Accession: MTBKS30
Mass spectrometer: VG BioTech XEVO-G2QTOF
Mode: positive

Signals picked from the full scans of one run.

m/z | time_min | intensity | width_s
110.023 | 4.04 | 1.7e2 | 4
130.005 | 4.05 | 3.1e2 | 2
186.957 | 4.05 | 2.7e2 | 7
757.441 | 4.05 | 2.1e2 | 2
154.989 | 4.05 | 2.0e2 | 2
252.087 | 4.05 | 1.3e2 | 2
141.958 | 4.05 | 2.1e2 | 1
612.177 | 4.05 | 1.9e2 | 2
181.123 | 4.06 | 1.7e2 | 2
163.041 | 4.06 | 1.6e2 | 1
169.978 | 4.06 | 4.1e2 | 4
463.327 | 4.06 | 2.6e2 | 3
116.070 | 4.06 | 1.7e2 | 2
182.961 | 4.06 | 1.4e2 | 2
169.981 | 4.06 | 1.8e2 | 4
130.049 | 4.06 | 1.4e2 | 8
611.152 | 4.07 | 3.9e2 | 4
130.008 | 4.07 | 3.4e2 | 8
197.118 | 4.07 | 2.1e2 | 5
182.988 | 4.07 | 1.8e2 | 6
153.127 | 4.07 | 1.6e2 | 12
147.930 | 4.07 | 1.8e2 | 7
466.107 | 4.07 | 1.4e2 | 5
451.125 | 4.10 | 1.7e2 | 4
309.068 | 4.10 | 1.6e2 | 4
634.131 | 4.10 | 1.5e2 | 5
593.368 | 4.10 | 1.4e2 | 4
110.019 | 4.11 | 3.8e2 | 6
186.951 | 4.11 | 2.0e2 | 5
209.155 | 4.11 | 1.7e2 | 4
503.258 | 4.11 | 1.6e2 | 4
233.119 | 4.12 | 1.3e2 | 5
154.989 | 4.14 | 1.8e2 | 4
181.122 | 4.15 | 1.6e2 | 2
137.096 | 4.15 | 1.3e2 | 4
109.101 | 4.15 | 1.7e2 | 3
119.087 | 4.15 | 1.6e2 | 3
143.039 | 4.16 | 1.9e2 | 7
142.123 | 4.16 | 1.7e2 | 7
167.107 | 4.17 | 1.6e2 | 4
317.064 | 4.19 | 2.4e2 | 7
1242.224 | 4.19 | 2.3e2 | 4
309.113 | 4.19 | 1.5e2 | 9
337.571 | 4.19 | 1.4e2 | 4
186.955 | 4.20 | 2.3e2 | 11
315.126 | 4.20 | 1.7e2 | 5
141.089 | 4.23 | 1.4e2 | 8
145.048 | 4.25 | 2.9e2 | 4
810.811 | 4.25 | 2.6e2 | 2
625.173 | 4.25 | 2.2e2 | 5
181.120 | 4.25 | 1.3e2 | 7
596.380 | 4.26 | 3.2e2 | 4
199.986 | 4.26 | 2.8e2 | 8
327.227 | 4.27 | 1.4e2 | 2
758.447 | 4.28 | 3.6e2 | 4
593.297 | 4.28 | 2.1e2 | 1
695.306 | 4.28 | 1.6e2 | 1
405.136 | 4.28 | 1.5e2 | 3
113.962 | 4.28 | 1.4e2 | 1
188.958 | 4.28 | 1.4e2 | 4
255.162 | 4.28 | 2.8e2 | 2
608.297 | 4.28 | 1.5e2 | 3
141.955 | 4.28 | 1.3e2 | 3
811.281 | 4.28 | 1.3e2 | 4
204.102 | 4.29 | 2.4e2 | 2
583.207 | 4.29 | 2.2e2 | 1
163.061 | 4.29 | 1.8e2 | 2
303.041 | 4.29 | 1.8e2 | 1
592.280 | 4.29 | 2.3e2 | 2
182.984 | 4.29 | 1.9e2 | 2
142.124 | 4.29 | 1.5e2 | 5
195.136 | 4.29 | 1.4e2 | 3
949.254 | 4.29 | 1.8e2 | 3
185.079 | 4.30 | 4.3e2 | 2
197.113 | 4.30 | 2.2e2 | 4
237.143 | 4.30 | 2.1e2 | 4
610.298 | 4.30 | 1.8e2 | 2
695.275 | 4.30 | 1.3e2 | 2
167.068 | 4.31 | 2.0e2 | 4
224.166 | 4.32 | 2.9e2 | 1
139.075 | 4.32 | 2.5e2 | 3
147.931 | 4.32 | 1.3e2 | 6
111.520 | 4.32 | 1.2e2 | 2
185.083 | 4.32 | 2.8e2 | 2
154.989 | 4.32 | 2.2e2 | 5
142.121 | 4.32 | 2.1e2 | 2
130.049 | 4.32 | 2.0e2 | 6
149.931 | 4.32 | 1.3e2 | 4
729.786 | 4.32 | 1.3e2 | 1
141.090 | 4.33 | 3.4e2 | 3
224.160 | 4.33 | 2.6e2 | 4
186.957 | 4.33 | 3.9e2 | 4
171.992 | 4.33 | 2.7e2 | 2
398.178 | 4.33 | 1.7e2 | 3
188.957 | 4.33 | 1.4e2 | 2
1405.650 | 4.33 | 1.4e2 | 1
405.125 | 4.34 | 1.7e2 | 1
143.040 | 4.34 | 3.2e2 | 4
595.183 | 4.34 | 3.0e2 | 1
404.186 | 4.34 | 1.5e2 | 2
